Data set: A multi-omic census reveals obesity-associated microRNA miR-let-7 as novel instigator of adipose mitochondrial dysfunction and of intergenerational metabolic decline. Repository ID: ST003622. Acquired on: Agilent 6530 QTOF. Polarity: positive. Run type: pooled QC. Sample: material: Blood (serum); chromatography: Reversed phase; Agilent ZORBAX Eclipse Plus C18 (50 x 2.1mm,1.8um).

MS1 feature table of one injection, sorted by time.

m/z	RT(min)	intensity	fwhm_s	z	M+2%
100.185	7.48	7.4e2	3	-	-
228.266	7.48	3.3e3	10	-	-
90.976	7.48	2.6e3	40	-	-
352.338	7.48	1.3e3	3	-	-
261.133	7.48	8.6e2	5	-	-
147.079	7.48	7.6e2	3	-	-
772.494	7.49	1.6e3	3	1	-
812.565	7.49	1.4e3	2	-	-
122.093	7.49	1.4e3	9	-	-
900.449	7.49	1.2e3	4	-	-
483.245	7.49	1.0e3	3	-	-
522.357	7.49	2.7e3	4	-	-
787.460	7.49	2.0e3	3	1	-
478.289	7.49	9.3e2	5	-	-
459.277	7.49	7.1e2	2	-	-
422.325	7.50	1.4e3	2	-	-
859.606	7.51	3.2e3	2	-	-
122.054	7.51	1.8e3	2	-	-
114.066	7.51	1.1e3	12	-	-
217.104	7.51	1.3e3	16	-	-
341.283	7.51	1.2e3	7	-	-
485.190	7.51	1.2e3	15	-	-
744.444	7.51	8.5e2	2	1	-
728.456	7.52	1.6e3	5	-	-
743.427	7.52	1.5e3	3	-	-
342.369	7.52	1.4e3	28	-	-
366.319	7.52	7.0e2	4	-	-
128.149	7.52	6.8e2	2	-	-
122.053	7.53	1.9e3	14	-	-
441.522	7.53	7.6e2	2	-	-
683.431	7.53	2.4e3	5	1	30
699.402	7.53	1.3e3	4	-	-
663.448	7.53	9.1e2	4	-	-
430.916	7.53	7.3e2	3	-	-
639.403	7.54	2.1e3	4	1	-
544.332	7.54	1.3e3	4	-	-
273.165	7.54	7.6e2	14	-	-
257.305	7.54	6.7e2	4	-	-
441.186	7.55	3.2e3	2	1	-
404.239	7.55	1.8e3	2	-	-
